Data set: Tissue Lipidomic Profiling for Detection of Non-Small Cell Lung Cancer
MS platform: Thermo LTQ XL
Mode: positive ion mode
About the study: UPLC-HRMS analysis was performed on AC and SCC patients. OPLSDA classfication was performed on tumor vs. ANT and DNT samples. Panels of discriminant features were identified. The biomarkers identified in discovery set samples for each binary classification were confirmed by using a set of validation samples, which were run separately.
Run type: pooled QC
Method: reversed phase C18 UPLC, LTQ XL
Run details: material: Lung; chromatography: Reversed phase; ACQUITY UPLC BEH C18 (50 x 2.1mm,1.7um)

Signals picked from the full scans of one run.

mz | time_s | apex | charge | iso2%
184.9850 | 150 | 3.9e3 | - | -
171.0053 | 150 | 2.6e3 | - | -
142.0258 | 159 | 7.0e3 | - | -
156.1378 | 159 | 2.9e3 | - | -
191.0221 | 159 | 2.3e3 | - | -
136.0612 | 159 | 2.1e3 | - | -
152.9465 | 159 | 2.0e3 | - | -
200.0362 | 168 | 1.1e4 | - | -
122.0957 | 168 | 1.0e4 | - | -
774.5609 | 168 | 1.0e4 | - | -
818.5879 | 168 | 9.0e3 | - | -
190.1050 | 168 | 5.6e3 | - | -
333.3335 | 168 | 5.4e3 | - | -
800.1397 | 168 | 5.0e3 | - | -
526.3933 | 168 | 4.6e3 | - | -
213.0043 | 168 | 4.6e3 | - | -
384.3292 | 168 | 2.7e3 | - | -
273.4987 | 177 | 3.2e3 | - | -
129.1016 | 177 | 2.8e3 | - | -
230.1228 | 177 | 2.5e3 | - | -
187.0466 | 186 | 5.8e3 | - | -
614.4455 | 186 | 2.9e3 | - | -
274.0175 | 186 | 2.6e3 | - | -
265.1951 | 186 | 2.6e3 | - | -
168.0157 | 195 | 5.3e3 | - | -
802.1965 | 195 | 3.3e3 | - | -
123.0910 | 195 | 3.1e3 | - | -
1316.9738 | 195 | 2.9e3 | - | -
185.0762 | 195 | 2.8e3 | - | -
536.5010 | 204 | 1.4e4 | - | -
798.5617 | 204 | 9.8e3 | - | -
273.2533 | 204 | 7.2e3 | - | -
138.0542 | 204 | 2.8e3 | - | -
171.0691 | 204 | 2.3e3 | - | -
100.1113 | 213 | 7.6e3 | - | -
324.2162 | 213 | 4.4e3 | - | -
570.9206 | 213 | 3.1e3 | - | -
218.0601 | 213 | 3.0e3 | - | -
144.1012 | 213 | 2.8e3 | - | -
178.1586 | 213 | 2.6e3 | - | -
